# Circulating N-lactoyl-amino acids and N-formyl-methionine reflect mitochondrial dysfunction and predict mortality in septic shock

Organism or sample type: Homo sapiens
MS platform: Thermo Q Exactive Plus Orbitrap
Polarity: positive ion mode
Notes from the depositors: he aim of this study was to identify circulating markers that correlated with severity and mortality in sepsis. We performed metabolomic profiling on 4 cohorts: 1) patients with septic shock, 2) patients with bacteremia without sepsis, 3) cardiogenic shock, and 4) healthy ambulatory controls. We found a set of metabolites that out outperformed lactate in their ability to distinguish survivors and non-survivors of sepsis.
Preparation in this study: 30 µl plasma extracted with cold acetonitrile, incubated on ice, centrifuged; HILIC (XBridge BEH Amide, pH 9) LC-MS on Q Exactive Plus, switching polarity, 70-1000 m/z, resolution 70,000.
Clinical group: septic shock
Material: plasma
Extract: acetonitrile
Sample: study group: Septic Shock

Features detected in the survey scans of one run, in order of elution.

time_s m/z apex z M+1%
259 125.035 8.3e4 - -
260 143.082 1.3e6 - -
260 412.046 1.0e6 - -
260 311.181 8.4e5 - -
260 191.114 8.1e5 - -
260 396.043 7.5e5 - -
260 242.068 7.5e5 2 22
260 263.139 5.9e5 - -
260 291.084 5.2e5 - -
260 374.091 5.1e5 - -
260 432.144 5.0e5 - -
260 298.186 4.8e5 - -
260 207.123 4.2e5 - -
260 235.118 4.2e5 - -
260 618.385 3.6e5 - -
260 203.116 3.4e5 - -
260 546.255 2.9e5 - -
260 543.280 2.9e5 - -
260 511.128 2.7e5 - -
260 229.118 2.6e5 - -
260 298.165 2.5e5 - -
260 224.101 2.3e5 - -
260 551.210 2.2e5 - -
260 288.181 2.2e5 - -
260 721.286 2.1e5 - -
260 227.066 1.9e5 - -
260 802.232 1.8e5 - -
260 638.355 1.7e5 1 35
260 158.129 1.6e5 - -
260 73.028 1.6e5 - -
260 324.058 1.2e5 - -
260 165.063 1.1e5 - -
260 374.035 9.5e4 - -
260 96.081 9.3e4 - -
260 284.170 8.8e4 - -
260 324.177 8.7e4 - -
261 503.114 1.6e6 1 22
261 194.118 9.9e5 1 12
261 247.106 7.5e5 - -
261 193.082 7.1e5 - -
